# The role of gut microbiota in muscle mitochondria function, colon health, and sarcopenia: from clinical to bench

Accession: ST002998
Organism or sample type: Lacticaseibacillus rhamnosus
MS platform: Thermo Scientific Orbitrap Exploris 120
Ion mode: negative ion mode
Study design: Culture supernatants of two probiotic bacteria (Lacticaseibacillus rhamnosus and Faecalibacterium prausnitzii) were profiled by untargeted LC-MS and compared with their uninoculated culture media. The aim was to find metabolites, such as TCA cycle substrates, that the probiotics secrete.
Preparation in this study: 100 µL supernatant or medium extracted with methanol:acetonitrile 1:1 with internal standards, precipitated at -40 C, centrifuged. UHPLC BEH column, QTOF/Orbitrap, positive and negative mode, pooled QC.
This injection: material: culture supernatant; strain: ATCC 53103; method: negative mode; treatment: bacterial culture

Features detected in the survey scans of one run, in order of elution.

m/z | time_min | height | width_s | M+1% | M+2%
646.3 | 3.67 | 5.3e4 | 5 | - | -
111.0 | 3.68 | 1.4e6 | 5 | - | -
218.0 | 3.68 | 9.4e5 | 5 | - | -
201.1 | 3.68 | 7.2e5 | 3 | - | -
640.3 | 3.68 | 6.4e5 | 3 | 30 | -
470.2 | 3.68 | 6.4e5 | 3 | - | -
590.8 | 3.68 | 3.1e5 | 6 | - | -
614.4 | 3.68 | 2.8e5 | 3 | - | -
235.0 | 3.68 | 2.4e5 | 3 | - | -
543.2 | 3.68 | 2.0e5 | 4 | - | -
311.1 | 3.68 | 1.9e5 | 4 | - | -
769.4 | 3.68 | 1.7e5 | 3 | - | -
95.0 | 3.68 | 1.5e5 | 5 | - | -
406.2 | 3.68 | 8.9e4 | 4 | - | -
683.3 | 3.68 | 7.3e4 | 5 | - | -
608.3 | 3.68 | 6.8e4 | 3 | - | -
94.0 | 3.68 | 6.5e4 | 11 | - | -
313.1 | 3.69 | 7.6e5 | 3 | 21 | 25
387.2 | 3.69 | 4.9e5 | 5 | 17 | -
243.1 | 3.69 | 3.4e5 | 3 | - | -
474.2 | 3.69 | 3.3e5 | 4 | - | -
298.1 | 3.69 | 1.8e5 | 3 | - | -
208.1 | 3.69 | 1.8e5 | 2 | - | -
540.2 | 3.69 | 1.7e5 | 9 | - | -
252.1 | 3.69 | 1.4e5 | 4 | - | -
329.2 | 3.69 | 7.7e4 | 3 | - | -
268.1 | 3.70 | 5.0e5 | 5 | - | -
274.1 | 3.70 | 3.0e5 | 5 | - | -
122.1 | 3.70 | 1.8e5 | 4 | - | -
595.3 | 3.70 | 1.3e5 | 4 | - | -
357.1 | 3.70 | 1.2e5 | 3 | - | -
461.2 | 3.70 | 6.8e4 | 10 | - | -
795.3 | 3.70 | 6.8e4 | 3 | - | -
718.3 | 3.70 | 6.2e4 | 6 | - | -
624.3 | 3.71 | 7.9e5 | 3 | 30 | -
405.2 | 3.71 | 7.5e5 | 4 | - | -
483.2 | 3.71 | 7.3e5 | 3 | 29 | -
811.4 | 3.71 | 6.3e5 | 3 | 40 | 10
421.2 | 3.71 | 6.0e5 | 6 | 21 | -
137.1 | 3.71 | 5.9e5 | 3 | - | -
